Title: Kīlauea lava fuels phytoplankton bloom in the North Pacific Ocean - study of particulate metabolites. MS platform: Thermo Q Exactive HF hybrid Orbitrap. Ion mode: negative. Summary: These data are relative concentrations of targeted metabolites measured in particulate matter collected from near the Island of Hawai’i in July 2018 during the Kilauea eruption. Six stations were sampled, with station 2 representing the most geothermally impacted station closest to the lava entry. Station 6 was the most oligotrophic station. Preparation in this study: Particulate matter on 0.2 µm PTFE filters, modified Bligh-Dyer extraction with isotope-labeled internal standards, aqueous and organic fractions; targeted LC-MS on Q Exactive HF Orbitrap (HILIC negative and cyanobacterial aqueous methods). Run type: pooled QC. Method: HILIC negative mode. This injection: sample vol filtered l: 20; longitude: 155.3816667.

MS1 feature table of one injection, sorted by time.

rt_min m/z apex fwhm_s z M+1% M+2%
15.34 98.9658 7.1e4 8 - - -
15.35 117.0183 1.1e5 18 - - -
15.35 61.0053 9.6e4 9 - - -
15.35 104.9852 9.2e4 6 - - -
15.37 60.9788 1.1e5 17 - - -
15.37 277.8647 5.9e4 8 - - -
15.39 61.0092 1.3e5 58 - - -
15.39 276.8666 8.8e4 10 - - -
15.39 328.9063 7.3e4 18 - - -
15.40 214.0812 1.8e5 7 - - -
15.40 60.9667 1.2e5 4 - - -
15.42 94.9631 8.0e4 9 - - -
15.43 176.9321 9.7e4 7 - - -
15.43 562.8749 9.5e4 16 - - -
15.43 84.0079 7.0e4 5 - - -
15.43 338.8312 6.4e4 9 - - -
15.45 107.0352 3.4e5 6 - - -
15.48 125.8992 2.9e5 43 - - -
15.49 213.0737 2.3e5 7 - - -
15.49 107.9331 1.0e5 18 - - -
15.51 96.9686 1.6e5 7 - - -
15.51 196.9277 1.1e5 36 - - -
15.51 60.9738 1.0e5 36 - - -
15.53 101.0233 9.7e4 15 - - -
15.53 253.9220 7.1e4 11 - - -
15.53 140.9646 6.1e4 7 - - -
15.56 87.0076 7.7e4 15 - - -
15.57 60.8700 3.5e5 5 - - -
15.57 109.0397 3.3e5 6 - - -
15.57 145.0512 2.6e5 7 - - -
15.57 61.0098 1.1e5 9 - - -
15.57 85.0283 7.8e4 13 - - -
15.59 88.9869 2.8e5 14 - - -
15.59 210.9721 1.5e5 18 - - -
15.59 214.8325 1.2e5 31 - - -
15.60 114.9352 3.4e5 16 - - -
15.60 80.9156 2.8e5 98 - - -
15.60 94.9631 7.6e4 6 - - -
15.63 194.9304 2.3e5 54 - - -
15.63 288.9499 8.2e4 9 - - -
15.65 128.9670 1.3e5 14 - - -
15.65 60.9667 1.2e5 31 - - -
15.67 61.0169 1.3e5 8 - - -
15.67 156.8940 7.9e4 10 - - -
15.67 130.9826 5.6e4 6 - - -
15.68 283.6296 7.7e4 32 - - -
15.70 134.9809 3.2e5 19 - - -
15.70 91.0290 1.3e5 7 - - -
15.70 60.9793 1.1e5 10 - - -
15.71 228.0700 1.1e5 14 - - -
15.71 98.9658 7.0e4 20 - - -
15.73 252.9213 1.3e5 76 - - -
15.74 227.7373 1.4e5 35 - - -
15.74 172.9572 7.5e4 6 - - -
15.74 89.0232 7.3e4 10 - - -
15.76 175.0242 5.2e4 7 - - -
15.77 103.0389 6.7e4 8 - - -
15.81 120.0556 1.0e5 7 - - -
15.81 105.0447 6.3e4 8 - - -
15.82 60.9570 1.9e5 19 - - -
15.82 92.9587 9.9e4 67 - - -
15.82 165.0186 9.5e4 68 - - -
15.84 268.8989 1.1e5 65 - - -
15.85 237.8712 3.5e5 28 - - -
15.85 61.0271 1.9e5 29 - - -
15.85 174.9404 7.4e4 6 - - -
15.87 166.0536 3.5e5 205 - - -
15.87 133.9842 2.7e5 51 - - -
15.87 242.8730 2.3e5 29 - - -
15.87 227.7334 1.3e5 6 - - -
15.87 130.9825 7.2e4 7 - - -
15.88 158.8923 7.1e4 8 - - -
15.90 239.8712 2.3e5 28 - - -
15.90 61.0361 1.3e5 11 - - -
15.90 134.9596 1.2e5 106 - - -
15.90 164.8947 9.3e4 7 - - -
15.90 156.9957 6.8e4 10 - - -
15.90 164.9387 5.9e4 6 - - -
15.92 160.8920 1.2e5 26 - - -
15.92 161.8933 1.0e5 18 - - -
15.93 162.8927 1.8e5 16 - - -
15.93 156.8941 1.0e5 15 - - -
15.93 254.9186 6.0e4 6 - - -
15.95 316.8906 9.8e4 9 - - -
15.95 98.0236 8.3e4 17 - - -
15.95 212.8724 6.2e4 23 - - -
15.96 236.8704 2.1e5 30 - - -
15.96 60.9570 1.8e5 8 - - -
15.96 171.1383 1.1e5 57 - - -
15.96 111.0189 6.8e4 10 - - -
15.98 195.9054 1.8e5 64 - - -
15.98 94.9631 9.9e4 38 - - -
15.99 104.9852 1.1e5 48 - - -
15.99 283.6373 9.4e4 384 - - -
16.01 159.8931 1.5e5 15 - - -
16.01 195.9311 6.5e4 12 - - -
16.02 158.0075 2.6e5 39 - - -
16.02 272.8837 1.1e5 28 - - -
16.02 214.8322 5.3e4 6 - - -
16.04 60.8718 9.7e4 24 - - -
16.04 140.9647 8.2e4 19 - - -
16.04 133.0173 8.0e4 10 - - -
16.04 149.0084 7.3e4 15 - - -
16.06 61.0169 1.7e5 13 - - -
16.07 283.6297 8.0e4 35 - - -
16.07 121.0434 5.6e4 6 - - -
16.10 214.0813 2.2e5 12 - - -
16.10 192.9108 9.3e4 16 - - -
16.12 107.9331 1.0e5 36 - - -
16.12 117.0183 7.1e4 25 - - -
16.12 85.0284 5.9e4 6 - - -
16.17 103.0389 7.5e4 11 - - -
16.18 98.9657 7.6e4 8 - - -
16.20 132.0558 1.5e5 7 - - -
16.20 140.9820 8.5e4 7 - - -
16.21 60.8695 3.4e5 31 - - -
16.21 107.0352 2.3e5 9 - - -
16.21 143.9147 1.8e5 66 - - -
16.21 91.0289 1.3e5 8 - - -
16.21 103.9884 8.1e4 18 - - -
16.23 60.9737 1.2e5 26 - - -
16.23 61.0085 8.2e4 7 - - -
16.24 87.0076 5.7e4 11 - - -
16.26 148.1123 6.6e4 8 - - -
16.27 107.9331 6.4e4 7 - - -
16.29 213.0737 2.4e5 7 - - -
16.29 60.9667 1.6e5 10 - - -
16.29 61.0095 1.4e5 14 - - -
16.29 228.0700 7.2e4 5 - - -
16.29 174.9405 6.8e4 13 - - -
16.31 61.0169 1.4e5 7 - - -
16.32 60.8717 9.7e4 7 - - -
16.32 208.9496 8.0e4 9 - - -
16.34 316.8906 1.0e5 51 - - -
16.35 61.0099 9.0e4 8 - - -
16.35 256.2364 7.4e4 27 - - -
16.35 212.8723 5.3e4 8 - - -
16.37 240.8708 6.9e4 4 - - -
16.37 111.0189 6.0e4 9 - - -
16.40 61.0018 2.5e5 10 - - -
16.40 89.0232 5.1e4 11 - - -
16.41 117.0397 1.3e5 73 - - -
16.41 264.9431 7.0e4 27 - - -
16.45 165.0186 8.0e4 16 - - -
16.45 199.1699 7.4e4 13 - - -
16.46 68.0129 1.4e5 11 - - -
16.46 227.7366 1.2e5 11 - - -
16.46 348.8701 6.6e4 13 - - -
16.48 103.0390 6.9e4 7 - - -
16.48 86.0236 6.9e4 7 - - -
16.49 192.9109 7.5e4 27 - - -
16.49 157.0116 6.5e4 9 - - -
16.52 228.0700 9.1e4 16 - - -
16.52 107.9331 7.7e4 7 - - -
16.54 283.6296 6.8e4 30 - - -
16.55 101.0233 8.9e4 70 - - -
16.57 132.0557 1.5e5 14 - - -
16.57 61.0095 1.3e5 24 - - -
16.57 87.0076 9.0e4 12 - - -
16.57 268.8987 7.1e4 7 - - -
16.58 227.7341 1.3e5 67 - - -
16.58 140.9647 1.1e5 62 - - -
16.60 152.0346 9.3e4 13 - - -
16.60 104.9852 9.1e4 6 - - -
16.62 61.0065 8.6e4 8 - - -
16.62 172.9572 6.8e4 6 - - -
16.63 125.8990 2.2e5 14 - - -
16.63 117.0182 7.0e4 8 - - -
16.66 129.0547 7.2e4 6 - - -
16.66 156.9957 6.4e4 7 - - -
16.66 256.2364 6.3e4 12 - - -
16.68 118.9258 1.5e5 60 - - -
16.69 130.9826 9.6e4 9 - - -
16.71 114.9330 2.8e5 61 - - -
16.71 96.9686 2.0e5 74 - - -
16.72 214.0806 2.2e5 33 - - -
16.74 60.8709 1.9e5 7 - - -
16.76 60.9739 8.5e4 12 - - -
16.77 61.0274 1.8e5 15 - - -
16.77 134.8937 1.8e5 59 - - -
16.77 172.9763 6.5e4 6 - - -
16.80 98.9657 8.5e4 5 - - -
16.80 63.9995 8.3e4 8 - - -
16.82 61.0269 2.2e5 59 - - -
16.82 109.9409 1.1e5 31 - - -
16.82 208.9497 9.7e4 13 - - -
16.83 164.9388 8.5e4 6 - - -
16.85 165.0185 8.0e4 10 - - -
16.85 190.9183 7.9e4 7 - - -
16.88 152.0345 8.9e4 24 - - -
16.90 61.0171 1.5e5 4 - - -
16.90 60.9671 1.1e5 4 - - -
16.93 171.1384 1.1e5 34 - - -
16.94 184.9374 1.2e5 19 - - -
16.96 60.8703 2.5e5 6 - - -
16.96 207.9530 1.1e5 62 - - -
16.96 107.9331 9.7e4 56 - - -
16.96 135.9817 5.3e4 11 - - -
16.97 61.0088 9.7e4 20 - - -
17.00 61.0269 1.8e5 33 - - -
17.02 132.0557 2.0e5 10 - - -
17.02 120.0557 1.2e5 10 - - -
17.02 155.9996 1.1e5 66 - - -
17.02 105.0447 1.1e5 7 - - -
17.02 98.0236 9.7e4 34 - - -
17.02 252.9213 7.6e4 11 - - -
17.02 117.0183 7.4e4 8 - - -
17.04 61.0014 3.1e5 6 - - -
17.04 61.0100 1.1e5 9 - - -
17.04 60.9788 1.1e5 11 - - -
17.04 118.0401 6.8e4 10 - - -
17.05 133.0173 7.9e4 31 - - -
17.05 212.8344 7.4e4 20 - - -
17.07 346.8723 2.7e5 18 - - -
17.07 560.8766 1.2e5 14 - - -
17.07 214.8325 7.5e4 14 - - -
17.07 130.9827 5.5e4 13 - - -
17.10 107.0352 3.3e5 6 - - -
17.10 83.0239 3.1e5 6 - - -
17.10 109.0397 2.4e5 6 - - -
17.10 105.9349 1.8e5 71 - - -
17.10 174.9405 1.5e5 75 - - -
17.10 145.0512 1.5e5 6 - - -
17.10 96.9764 1.0e5 37 - - -
17.10 92.0243 8.9e4 10 - - -
17.10 123.0554 8.7e4 6 - - -
17.11 60.9475 1.8e5 16 - - -
17.11 348.8700 1.8e5 20 - - -
17.11 214.0806 1.8e5 34 - - -
17.11 61.0359 1.6e5 16 - - -
17.11 100.9845 6.0e4 12 - - -
17.13 114.9351 3.5e5 4 - - -
17.13 213.0737 2.2e5 10 - - -
17.13 61.0170 1.6e5 27 - - -
17.14 125.8991 2.5e5 32 - - -
17.21 61.0087 1.0e5 20 - - -
17.21 130.9827 1.0e5 5 - - -
17.21 109.9409 8.1e4 18 - - -
17.24 60.9740 9.7e4 27 - - -
17.25 214.0812 1.9e5 7 - - -
17.25 60.8718 9.5e4 13 - - -
17.25 157.0116 7.2e4 20 - - -
17.25 311.3990 7.0e4 8 - - -
17.27 316.8908 1.2e5 24 - - -
17.27 60.9667 1.0e5 6 - - -
17.28 61.0017 2.4e5 5 - - -
17.28 143.9147 2.2e5 16 - - -
17.28 209.0088 1.9e5 9 - - -
17.28 145.0974 1.1e5 23 - - -
17.30 134.8937 2.3e5 13 - - -
17.30 118.9259 2.3e5 13 - - -
17.30 195.9054 2.2e5 16 - - -
17.30 60.9741 1.3e5 13 - - -
17.30 272.8838 1.1e5 13 - - -
17.30 98.0237 8.4e4 7 - - -
17.31 165.0186 1.1e5 14 - - -
17.31 318.8870 7.0e4 10 - - -
17.31 63.9995 6.9e4 9 - - -
17.33 91.0290 2.8e5 7 - - -
17.33 132.0558 2.0e5 7 - - -
17.33 145.0511 1.8e5 8 - - -
17.33 68.0129 1.6e5 7 - - -
17.33 92.0243 1.6e5 5 - - -
17.33 136.0507 1.3e5 8 - - -
17.33 103.9884 1.1e5 22 - - -
17.33 120.0557 1.1e5 8 - - -
17.33 216.8534 1.1e5 7 - - -
17.33 163.0617 9.3e4 8 - - -
17.33 87.0076 8.7e4 8 - - -
17.33 118.0401 8.5e4 11 - - -
17.33 85.0284 6.8e4 7 - - -
17.35 60.9567 2.3e5 67 - - -
17.35 61.0359 1.4e5 7 - - -
17.35 121.0509 1.2e5 9 - - -
17.35 130.9827 6.9e4 9 - - -
17.35 218.9695 5.6e4 8 - - -
17.36 196.9034 4.8e4 13 - - -
17.38 60.9475 1.7e5 9 - - -
17.39 61.0049 1.2e5 9 - - -
17.41 60.9669 1.0e5 9 - - -
17.41 192.9109 9.7e4 15 - - -
17.44 199.1698 5.9e4 6 - - -
17.45 88.0028 7.0e4 5 - - -
17.48 155.9996 1.1e5 5 - - -
17.50 263.9117 9.0e4 6 - - -
17.52 61.0360 1.0e5 5 - - -
17.52 60.9741 9.7e4 8 - - -
17.53 61.0093 1.0e5 31 - - -
17.53 311.8982 8.1e4 7 - - -
17.53 111.0189 5.3e4 7 - - -
17.55 60.9790 1.1e5 8 - - -
17.56 250.9227 8.2e4 11 - - -
17.61 207.9531 1.1e5 21 - - -
17.61 195.9470 5.0e4 8 - - -
17.62 129.0547 8.9e4 8 - - -
17.64 61.0034 1.6e5 23 - - -
17.64 117.0183 6.4e4 7 - - -
17.66 112.9362 2.8e5 9 - - -
17.66 129.0911 9.1e4 70 - - -
17.67 172.9762 8.7e4 61 - - -
17.69 104.9852 1.2e5 54 - - -
17.70 68.0129 3.6e5 7 - - -
17.70 92.0242 3.1e5 7 - - -
17.70 82.0286 2.8e5 5 - - -
17.70 192.9719 2.0e5 119 - - -
17.70 123.0553 1.6e5 7 - - -
17.70 61.0359 1.2e5 10 - - -
17.70 98.0236 9.1e4 23 - - -
17.72 228.0700 1.0e5 85 - - -
17.73 61.0095 1.1e5 22 - - -
17.73 130.9827 1.1e5 20 - - -
17.75 155.9997 1.2e5 10 - - -
17.76 61.0169 1.6e5 12 - - -
17.76 60.9668 9.2e4 9 - - -
17.78 172.9573 6.6e4 22 - - -
17.78 89.0232 5.8e4 7 - - -
17.79 109.0397 3.1e5 6 - - -
17.79 163.0619 1.1e5 6 - - -
17.81 132.0558 2.2e5 6 - - -
17.81 91.0290 2.0e5 7 - - -
17.81 118.0400 1.5e5 5 - - -
17.81 121.0509 1.3e5 6 - - -
17.83 143.1069 2.1e5 29 - - -
17.83 164.9388 9.5e4 7 - - -
17.83 152.0345 7.4e4 8 - - -
17.83 135.9817 7.3e4 7 - - -
17.83 165.0188 6.5e4 9 - - -
17.83 85.0283 6.2e4 5 - - -
17.86 212.8346 5.8e4 9 - - -
17.87 214.0803 2.7e5 35 - - -
17.89 131.0816 1.8e5 20 - - -
17.89 227.7358 1.2e5 24 - - -
17.90 60.9752 9.9e4 10 - - -
17.92 61.0269 2.2e5 37 - - -
17.92 116.9334 2.1e5 36 - - -
17.93 60.9740 9.4e4 17 - - -
17.93 136.0508 8.4e4 7 - - -
17.93 98.9658 7.4e4 9 - - -
17.93 117.0183 6.9e4 8 - - -
17.95 61.1145 2.8e5 6 - - -
17.95 60.9788 1.3e5 4 - - -
17.95 184.9373 9.5e4 5 - - -
17.97 61.0169 1.2e5 6 - - -
18.01 61.0024 1.9e5 5 - - -
18.01 101.0233 1.0e5 20 - - -
18.01 129.0911 8.6e4 29 - - -
18.03 60.9475 2.4e5 24 - - -
18.03 60.9567 2.0e5 22 - - -
18.03 61.0042 9.5e4 11 - - -
18.03 156.9425 5.1e4 8 - - -
18.06 171.1383 8.6e4 12 - - -
18.06 157.0117 5.5e4 7 - - -
18.09 190.9182 5.7e4 6 - - -
18.12 214.8325 7.7e4 20 - - -
18.12 270.0663 7.6e4 7 - - -
18.14 68.0129 1.6e5 11 - - -
18.15 263.9119 7.9e4 14 - - -
18.15 195.9470 6.8e4 8 - - -
18.17 172.9572 8.6e4 7 - - -
18.20 61.0272 1.7e5 14 - - -
18.21 60.9571 1.6e5 14 - - -
18.21 234.9472 8.0e4 9 - - -
18.23 60.9475 1.6e5 7 - - -
18.23 327.8753 5.7e4 7 - - -
18.24 283.6296 8.3e4 57 - - -
18.27 132.0557 2.8e5 13 - - -
18.27 136.9391 7.7e4 12 - - -
18.27 152.0346 6.9e4 6 - - -
18.29 133.9842 3.3e5 40 - - -
18.29 109.0397 2.8e5 7 - - -
18.29 61.0268 1.8e5 9 - - -
18.29 148.0509 1.1e5 9 - - -
18.31 96.9764 9.5e4 22 - - -
18.31 135.9817 6.7e4 18 - - -
18.32 145.0510 1.9e5 7 - - -
18.32 68.0129 1.4e5 8 - - -
18.32 92.0243 1.3e5 9 - - -
18.37 129.0911 9.2e4 20 - - -
18.37 133.0173 7.0e4 6 - - -
18.38 60.9742 9.5e4 14 - - -
18.38 61.0101 9.2e4 13 - - -
18.41 140.9647 1.3e5 66 - - -
18.46 132.0558 2.8e5 7 - - -
18.46 61.0093 1.4e5 55 - - -
18.46 120.0557 1.4e5 9 - - -
18.46 105.0447 1.2e5 17 - - -
18.46 82.0286 6.5e4 5 - - -
18.48 214.0805 2.7e5 44 - - -
18.48 271.9011 9.4e4 9 - - -
18.48 212.8344 8.3e4 22 - - -
18.48 228.9273 7.0e4 9 - - -
18.49 214.8325 7.7e4 14 - - -
18.51 199.1698 7.7e4 6 - - -
18.51 272.9246 7.5e4 7 - - -
18.54 61.0359 1.4e5 9 - - -
18.54 60.9474 1.4e5 12 - - -
18.54 87.0076 6.4e4 13 - - -
18.55 136.9391 1.2e5 6 - - -
18.55 89.0233 8.7e4 22 - - -
18.55 172.9762 7.8e4 32 - - -
